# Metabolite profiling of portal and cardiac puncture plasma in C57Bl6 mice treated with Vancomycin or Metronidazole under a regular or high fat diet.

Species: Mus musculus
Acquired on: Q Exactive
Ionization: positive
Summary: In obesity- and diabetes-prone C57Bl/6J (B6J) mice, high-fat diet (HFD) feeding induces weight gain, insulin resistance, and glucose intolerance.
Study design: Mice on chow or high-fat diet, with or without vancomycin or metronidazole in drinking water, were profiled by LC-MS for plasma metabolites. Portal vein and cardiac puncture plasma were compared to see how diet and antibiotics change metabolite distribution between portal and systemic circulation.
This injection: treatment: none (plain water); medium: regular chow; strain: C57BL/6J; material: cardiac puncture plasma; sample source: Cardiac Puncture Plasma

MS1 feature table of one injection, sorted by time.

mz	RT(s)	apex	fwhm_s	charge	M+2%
533.322	296	6.1e5	2	-	-
137.035	296	4.8e5	1	-	-
259.102	296	4.7e5	3	-	-
119.035	296	3.8e5	4	-	-
97.028	296	6.2e5	3	-	-
219.025	296	5.0e5	6	-	-
163.059	297	1.5e6	5	-	-
427.105	297	1.2e6	2	-	-
559.146	297	6.6e5	2	-	-
366.098	297	4.7e5	4	-	-
144.065	297	3.5e5	4	-	-
204.086	297	1.8e5	2	-	-
81.025	297	2.0e6	5	-	-
307.041	297	4.0e5	1	-	-
244.077	298	1.2e6	7	-	-
137.052	298	8.0e5	6	-	-
383.113	298	7.5e5	5	-	-
137.051	298	2.6e6	5	-	-
537.165	298	9.5e5	2	-	-
137.056	298	3.8e5	4	-	-
137.054	298	6.3e5	3	-	-
175.047	298	3.2e5	2	-	-
580.411	298	3.1e5	2	-	-
200.100	298	2.9e5	4	-	-
162.075	299	9.1e5	4	-	-
342.136	299	9.8e5	1	-	-
177.065	299	5.1e5	2	-	-
136.039	299	1.9e6	4	-	-
270.083	299	7.3e5	5	-	-
651.529	299	7.2e5	3	-	-
344.079	299	6.2e5	3	-	-
652.532	299	5.7e5	1	-	-
109.028	299	2.5e5	2	-	-
159.985	300	2.6e5	3	-	-
128.070	300	2.1e5	1	-	-
639.954	300	2.0e5	5	-	-
625.513	301	1.8e6	3	1	-
83.060	301	1.2e6	16	-	-
155.069	301	2.7e5	2	-	-
137.058	301	2.4e5	7	-	-
378.082	301	2.2e5	5	-	-
227.149	301	6.4e5	4	-	-
623.497	301	4.8e5	4	-	-
580.413	302	2.7e5	2	-	-
613.514	302	2.3e5	2	-	-
624.501	302	2.3e5	3	-	-
532.366	302	1.9e5	4	-	-
158.026	302	1.1e6	56	-	-
136.061	302	1.0e6	1	-	-
216.084	302	7.7e5	76	-	-
159.030	302	5.5e5	2	-	-
597.483	303	3.3e5	2	1	-
551.392	303	3.1e5	6	-	-
580.913	303	1.9e5	1	-	-
71.049	303	1.8e5	5	-	-
630.548	303	4.8e5	3	1	-
215.092	303	1.7e6	79	-	-
168.122	303	2.6e5	4	-	-
391.281	304	2.4e5	70	1	-
474.324	304	2.3e5	5	-	-
181.052	304	6.6e5	5	-	-
483.373	304	1.9e5	2	-	-
80.027	304	2.8e5	5	-	-
117.054	304	2.7e5	5	-	-
601.515	305	1.4e6	3	1	-
631.946	305	2.5e5	6	-	-
603.531	305	2.7e6	3	1	11
136.061	305	1.4e6	5	1	-
151.096	305	9.1e5	71	-	-
152.056	305	4.4e5	5	-	-
466.172	305	2.4e5	3	-	-
172.096	305	3.5e5	9	-	-
226.109	305	2.7e5	3	-	-
269.099	306	7.6e5	5	-	-
140.999	306	4.4e5	74	-	-
660.465	306	2.2e5	5	2	-
577.514	306	4.2e5	3	1	-
270.107	306	4.2e5	6	-	-
631.444	306	4.6e5	5	1	-
522.371	306	2.3e5	7	-	-
575.499	306	2.6e6	3	1	-
602.926	307	3.3e5	6	-	-
190.106	307	2.5e5	8	-	-
202.052	307	2.1e5	5	-	-
301.137	307	2.0e5	5	-	-
256.174	307	6.5e5	29	-	-
456.150	307	2.1e5	4	-	-
79.018	307	1.5e6	2	-	-
240.150	308	1.9e5	13	-	-
602.425	308	4.0e5	8	-	-
493.350	308	1.8e5	6	-	-
79.019	309	1.3e6	3	-	-
81.025	309	4.7e5	3	-	-
391.098	309	4.0e5	4	1	-
182.103	309	3.5e5	2	-	-
342.137	309	3.1e5	1	-	-
416.282	309	2.6e5	6	1	-
711.498	309	1.9e5	5	-	-
219.025	309	2.4e5	5	-	-
114.065	309	1.8e5	20	-	-
